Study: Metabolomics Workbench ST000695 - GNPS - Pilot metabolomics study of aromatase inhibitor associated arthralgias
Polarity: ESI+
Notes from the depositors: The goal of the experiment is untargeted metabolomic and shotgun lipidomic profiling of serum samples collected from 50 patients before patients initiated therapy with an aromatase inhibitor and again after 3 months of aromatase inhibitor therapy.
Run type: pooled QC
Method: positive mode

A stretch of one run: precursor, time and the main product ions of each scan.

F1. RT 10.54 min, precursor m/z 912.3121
m/z:
591.5320; 607.8519; 608.8585; 609.8646; 610.8694; 611.8779; 612.8867; 613.8915; 894.8583; 912.3127
RelativeIntensity:
26; 184; 217; 200; 148; 106; 61; 28; 39; 999

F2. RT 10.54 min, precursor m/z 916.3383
m/z:
610.8720; 611.8776; 612.8843; 613.8903; 614.8912; 916.3367
RelativeIntensity:
63; 654; 579; 238; 26; 999

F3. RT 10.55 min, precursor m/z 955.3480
m/z:
59.0631; 601.5200; 603.5249; 604.5360; 654.5579; 655.5311; 761.5814; 937.7966; 952.2783; 955.3511
RelativeIntensity:
56; 29; 47; 32; 40; 20; 51; 40; 27; 999

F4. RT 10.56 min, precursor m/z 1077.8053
m/z:
116.9673; 195.0354; 1077.8008
RelativeIntensity:
36; 902; 999

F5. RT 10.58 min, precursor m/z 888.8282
m/z:
263.2378; 575.5031; 577.5178; 587.5025; 589.5186; 591.5343; 601.5192; 603.5344; 615.5347; 871.7748
RelativeIntensity:
27; 112; 45; 60; 999; 790; 796; 302; 163; 150

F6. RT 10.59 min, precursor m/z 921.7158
m/z:
88.0771; 577.5244; 578.5201; 613.8982; 614.8936; 615.8930; 616.9025; 903.8884; 904.3514; 904.8505
RelativeIntensity:
201; 194; 150; 188; 633; 999; 946; 156; 128; 117

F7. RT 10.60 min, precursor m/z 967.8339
m/z:
59.0620; 882.7546; 885.7559; 907.6890; 932.8753; 950.6774; 950.7069; 950.8997; 964.7078; 967.8399
RelativeIntensity:
41; 181; 12; 15; 23; 12; 17; 11; 12; 999

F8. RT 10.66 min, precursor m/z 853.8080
m/z:
551.4992; 552.5042; 553.5087; 554.5121; 577.5179; 578.5210; 579.5247; 580.5286; 581.5417; 607.5598
RelativeIntensity:
116; 342; 575; 394; 95; 488; 999; 846; 25; 27

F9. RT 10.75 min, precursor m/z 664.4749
m/z:
217.1985; 257.2269; 367.3224; 367.3439; 369.3498; 608.3858; 629.3946; 629.5547; 647.4222; 647.5383
RelativeIntensity:
55; 40; 43; 55; 999; 51; 83; 41; 84; 157

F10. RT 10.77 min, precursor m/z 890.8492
m/z:
577.5166; 589.5156; 591.5319; 593.5460; 603.5319; 605.5474; 617.5473; 873.7864
RelativeIntensity:
134; 134; 999; 73; 559; 67; 170; 36

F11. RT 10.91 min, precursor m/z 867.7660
m/z:
253.2529; 254.2563; 578.6786; 579.5311; 580.5347; 581.7623; 582.1129; 582.4807; 865.0298
RelativeIntensity:
44; 20; 40; 825; 999; 21; 70; 21; 40

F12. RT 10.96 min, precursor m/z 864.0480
m/z:
369.3542; 563.5377; 564.5425; 577.5174; 578.5184; 589.5533; 590.5582; 603.5381; 604.5372; 846.7984
RelativeIntensity:
48; 512; 933; 119; 209; 417; 999; 36; 61; 242

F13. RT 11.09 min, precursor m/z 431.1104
m/z:
116.9684; 134.9791; 195.0361; 237.0835; 431.1107
RelativeIntensity:
123; 30; 632; 999; 96

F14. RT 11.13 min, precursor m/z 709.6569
m/z:
59.0633; 195.0295; 369.3514; 370.3508; 383.3709; 651.5674; 674.5414; 691.7065; 692.5865; 709.6613
RelativeIntensity:
290; 41; 189; 57; 72; 56; 57; 39; 78; 999

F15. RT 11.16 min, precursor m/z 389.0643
m/z:
116.9682; 134.9783; 195.0358; 371.0535; 389.0645
RelativeIntensity:
235; 35; 999; 189; 64

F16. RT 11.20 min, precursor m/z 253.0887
m/z:
59.0631; 88.9359; 114.9516; 116.9679; 134.9773; 152.9879; 195.0359; 253.0898
RelativeIntensity:
410; 22; 28; 642; 50; 22; 999; 117

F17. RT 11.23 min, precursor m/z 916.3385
m/z:
607.5589; 610.8796; 611.8774; 612.8824; 613.8869; 614.9008; 643.6069; 916.3352
RelativeIntensity:
16; 26; 435; 319; 119; 12; 24; 999

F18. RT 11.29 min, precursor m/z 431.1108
m/z:
116.9685; 134.9792; 195.0356; 237.0829; 431.1115
RelativeIntensity:
153; 24; 629; 999; 85

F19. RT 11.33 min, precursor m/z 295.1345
m/z:
116.9679; 134.9780; 195.0359; 237.0829; 295.1356
RelativeIntensity:
398; 50; 737; 999; 25

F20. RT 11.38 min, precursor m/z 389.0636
m/z:
116.9682; 134.9789; 195.0361; 371.0519; 389.0635
RelativeIntensity:
239; 36; 999; 207; 64

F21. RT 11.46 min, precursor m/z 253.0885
m/z:
59.0631; 88.9380; 116.9684; 134.9788; 152.9890; 195.0361; 253.0887
RelativeIntensity:
416; 22; 636; 58; 24; 999; 120

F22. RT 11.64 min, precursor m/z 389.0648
m/z:
116.9680; 134.9779; 195.0359; 371.0536; 389.0644
RelativeIntensity:
228; 34; 999; 191; 65

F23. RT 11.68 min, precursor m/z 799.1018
m/z:
217.0177; 393.0352; 411.0457; 587.0582; 605.0746; 799.0999
RelativeIntensity:
493; 25; 999; 40; 303; 166

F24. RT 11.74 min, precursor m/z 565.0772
m/z:
195.0359; 268.9486; 310.9963; 329.0069; 353.0428; 371.0534; 565.0815
RelativeIntensity:
210; 21; 38; 114; 25; 999; 101

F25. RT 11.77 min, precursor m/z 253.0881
m/z:
59.0633; 116.9684; 134.9785; 152.9893; 195.0363; 253.0899
RelativeIntensity:
415; 641; 56; 25; 999; 118

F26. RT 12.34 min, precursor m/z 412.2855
m/z:
100.1130; 217.0176; 218.0209; 232.9823; 293.0035; 310.9747; 311.0145; 352.0419; 371.1606; 395.2624
RelativeIntensity:
45; 999; 982; 119; 148; 70; 53; 113; 68; 248

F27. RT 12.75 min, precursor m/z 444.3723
m/z:
59.0625; 165.0909; 185.1194; 250.1790; 315.1784; 347.3112; 384.1983; 409.3744; 427.3045; 427.3800
RelativeIntensity:
794; 118; 232; 540; 629; 163; 131; 185; 999; 491

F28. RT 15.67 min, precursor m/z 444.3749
m/z:
59.0630; 185.1188; 250.1758; 277.2122; 315.1789; 362.1933; 384.2046; 427.3094; 427.3760; 444.3747
RelativeIntensity:
529; 91; 123; 62; 375; 56; 94; 704; 344; 999

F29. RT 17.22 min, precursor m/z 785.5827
m/z:
184.0723; 185.0740; 393.0192; 591.4112; 785.5893
RelativeIntensity:
143; 18; 6; 20; 999

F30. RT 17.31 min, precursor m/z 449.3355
m/z:
59.0629; 173.0779; 195.0374; 196.0379; 239.0013; 254.9744; 255.0927; 272.9730; 368.3364; 449.3406
RelativeIntensity:
561; 24; 212; 56; 35; 21; 29; 37; 86; 999
